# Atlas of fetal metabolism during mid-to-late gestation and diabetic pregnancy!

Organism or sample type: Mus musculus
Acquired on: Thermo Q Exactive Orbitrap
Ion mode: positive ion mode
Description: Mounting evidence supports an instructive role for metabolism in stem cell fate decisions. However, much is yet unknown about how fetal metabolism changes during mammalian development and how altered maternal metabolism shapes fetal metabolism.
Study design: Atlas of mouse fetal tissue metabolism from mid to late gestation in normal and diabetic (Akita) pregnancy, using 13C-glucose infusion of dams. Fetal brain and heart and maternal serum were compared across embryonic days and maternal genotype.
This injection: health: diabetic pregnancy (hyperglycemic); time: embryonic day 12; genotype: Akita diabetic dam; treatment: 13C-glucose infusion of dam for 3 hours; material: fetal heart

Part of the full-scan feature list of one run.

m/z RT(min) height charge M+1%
262.0255 8.85 2.8e4 - -
609.0475 8.85 2.3e4 - -
488.0011 8.85 2.2e4 - -
220.9988 8.85 2.0e4 - -
137.0455 8.85 2.0e4 - -
246.0482 8.85 1.8e4 - -
205.0218 8.85 1.6e4 - -
233.1491 8.85 1.5e4 - -
136.0966 8.85 1.5e4 - -
82.0524 8.85 1.1e4 - -
89.1077 8.85 1.1e4 - -
335.0725 8.91 8.9e4 - -
217.1541 8.91 6.5e4 - -
375.0948 8.91 5.3e4 - -
183.1488 8.91 5.2e4 - -
156.0564 8.91 4.1e4 - -
293.0835 8.91 2.8e4 - -
372.0444 8.91 2.5e4 - -
144.1016 8.91 2.5e4 - -
516.1142 8.91 2.3e4 - -
248.0522 8.91 2.2e4 - -
476.0916 8.91 2.0e4 - -
338.0753 8.91 1.9e4 - -
248.0868 8.91 1.8e4 - -
348.9900 8.91 1.3e4 - -
368.1670 8.91 1.2e4 - -
394.0260 8.91 1.2e4 - -
146.1649 8.96 1.8e5 1 8
324.0580 8.96 1.3e5 1 11
338.0847 8.96 1.3e5 1 13
161.1280 8.96 1.2e5 - -
185.9898 8.96 1.1e5 - -
184.0238 8.96 7.8e4 - -
262.1385 8.96 4.1e4 - -
262.1498 8.96 3.9e4 - -
465.0768 8.96 3.8e4 - -
156.1279 8.96 3.4e4 - -
543.0735 8.96 2.6e4 - -
207.9719 8.96 2.5e4 - -
241.9851 8.96 2.1e4 - -
213.0151 8.96 1.7e4 - -
156.0850 8.96 1.6e4 - -
155.1175 8.96 1.2e4 - -
186.1597 9.02 1.6e5 1 10
205.0815 9.02 6.4e4 - -
156.0700 9.02 4.3e4 - -
88.1125 9.02 4.2e4 - -
522.2015 9.02 2.4e4 - -
227.0630 9.02 2.2e4 - -
142.1336 9.02 1.8e4 - -
445.1637 9.02 1.7e4 - -
527.1567 9.02 1.4e4 - -
253.0078 9.02 1.3e4 - -
89.0713 9.02 1.1e4 - -
416.1684 9.02 8.2e3 - -
250.0502 9.08 1.9e5 1 7
588.0849 9.08 1.0e5 1 15
389.1306 9.08 7.9e4 - -
304.1604 9.08 7.0e4 - -
366.0797 9.08 5.7e4 - -
346.0394 9.08 3.6e4 - -
178.0582 9.08 3.0e4 - -
209.0684 9.08 2.8e4 - -
219.0261 9.08 2.8e4 - -
610.0685 9.08 2.5e4 - -
190.1183 9.08 2.1e4 - -
301.0694 9.08 2.0e4 - -
216.0660 9.08 2.0e4 - -
171.0874 9.08 2.0e4 - -
249.1439 9.08 1.4e4 - -
244.0785 9.13 2.1e5 1 9
193.0944 9.13 1.0e5 - -
469.0483 9.13 8.4e4 - -
402.0548 9.13 6.9e4 1 25
261.1202 9.13 5.3e4 - -
424.0365 9.13 3.4e4 - -
198.0968 9.13 2.9e4 - -
383.1145 9.13 2.1e4 - -
207.0052 9.13 2.0e4 - -
492.2399 9.13 1.9e4 - -
260.0522 9.13 1.5e4 - -
109.0286 9.13 1.5e4 - -
351.1863 9.13 1.3e4 - -
260.0435 9.13 1.3e4 - -
405.0644 9.13 1.3e4 - -
562.1524 9.13 1.2e4 - -
405.1979 9.13 1.2e4 - -
156.0905 9.13 1.2e4 - -
274.1752 9.13 9.9e3 - -
284.1330 9.13 8.6e3 - -
212.0588 9.18 7.7e4 - -
178.9923 9.18 4.7e4 - -
249.0457 9.18 4.0e4 - -
286.0279 9.18 3.4e4 - -
279.0660 9.18 3.3e4 - -
198.0756 9.18 2.4e4 - -
227.2221 9.18 1.9e4 - -
215.1020 9.18 1.9e4 - -
408.0747 9.18 1.6e4 - -
152.0703 9.18 1.3e4 - -
189.1481 9.18 8.9e3 - -
191.0658 9.24 1.9e5 1 12
243.0257 9.24 1.4e5 1 23
267.0562 9.24 8.6e4 - -
262.0396 9.24 6.5e4 - -
264.0464 9.24 5.6e4 1 30
263.0429 9.24 4.9e4 - -
213.0475 9.24 4.0e4 - -
212.0099 9.24 3.9e4 3 23
212.1158 9.24 3.5e4 - -
380.1108 9.24 2.9e4 - -
246.0359 9.24 2.5e4 - -
432.0651 9.24 2.0e4 - -
226.1539 9.24 1.5e4 - -
212.1228 9.24 1.5e4 - -
484.1145 9.24 1.1e4 - -
318.0452 9.24 8.9e3 - -
98.9838 9.24 8.4e3 - -
273.0360 9.30 1.6e5 - -
313.0283 9.30 8.9e4 1 35
212.1046 9.30 8.3e4 - -
308.0734 9.30 6.1e4 1 33
219.0048 9.30 5.9e4 - -
274.0394 9.30 5.0e4 - -
276.0462 9.30 4.4e4 - -
282.0997 9.30 4.1e4 - -
275.0428 9.30 3.8e4 - -
237.0152 9.30 3.6e4 - -
277.0496 9.30 3.5e4 - -
218.1240 9.30 2.9e4 - -
290.0628 9.30 2.6e4 - -
316.0392 9.30 2.5e4 - -
317.0418 9.30 2.4e4 - -
311.0826 9.30 2.4e4 - -
220.0079 9.30 2.3e4 - -
222.0147 9.30 1.9e4 - -
312.0864 9.30 1.8e4 - -
223.0183 9.30 1.6e4 - -
238.0186 9.30 1.6e4 - -
221.0112 9.30 1.6e4 - -
239.0217 9.30 1.5e4 - -
294.0564 9.30 1.4e4 - -
240.0253 9.30 1.4e4 - -
186.1120 9.30 1.1e4 - -
255.0263 9.30 9.9e3 - -
211.8484 9.30 9.8e3 - -
188.0914 9.30 8.0e3 - -
187.1073 9.30 7.4e3 - -
291.0465 9.35 4.9e4 1 25
408.1057 9.35 3.4e4 - -
347.1660 9.35 1.9e4 - -
171.0049 9.35 1.1e4 - -
295.1490 9.41 9.9e4 1 28
416.1108 9.41 3.1e4 - -
333.0584 9.41 3.1e4 - -
205.1178 9.41 3.0e4 - -
404.1110 9.41 1.9e4 - -
309.1645 9.46 1.8e5 1 33
405.0080 9.46 1.6e5 1 18
343.1907 9.46 1.6e5 1 7
590.1071 9.46 1.2e5 1 25
586.0934 9.46 1.1e5 - -
422.0346 9.46 1.0e5 1 18
587.0968 9.46 1.0e5 1 48
589.0427 9.46 9.6e4 1 40
315.1846 9.46 9.2e4 - -
252.9923 9.46 7.6e4 - -
301.1690 9.46 4.9e4 - -
340.1806 9.46 4.9e4 1 33
589.1037 9.46 3.9e4 - -
212.0739 9.46 3.8e4 - -
214.9703 9.46 3.5e4 - -
591.0491 9.46 3.4e4 - -
342.2010 9.46 2.5e4 - -
319.1600 9.46 2.0e4 - -
246.9844 9.46 2.0e4 - -
342.1878 9.46 1.7e4 - -
298.1587 9.46 1.7e4 - -
316.0315 9.46 1.5e4 - -
274.9743 9.46 1.4e4 - -
314.1803 9.46 1.4e4 - -
708.0787 9.46 1.3e4 - -
338.0135 9.46 1.3e4 - -
291.1542 9.46 1.2e4 - -
567.0600 9.46 9.9e3 - -
310.0957 9.46 8.8e3 - -
99.0555 9.46 8.8e3 - -
113.0598 9.46 8.0e3 - -
427.0937 9.52 8.6e4 1 14
205.1542 9.52 5.4e4 - -
231.0104 9.52 5.3e4 - -
366.0952 9.52 5.3e4 - -
595.0628 9.52 3.2e4 - -
611.0240 9.52 3.2e4 1 42
592.0524 9.52 2.9e4 1 43
312.1745 9.52 2.8e4 - -
226.0552 9.52 2.3e4 - -
303.0463 9.52 1.5e4 - -
289.1132 9.52 1.4e4 - -
241.9700 9.52 1.3e4 - -
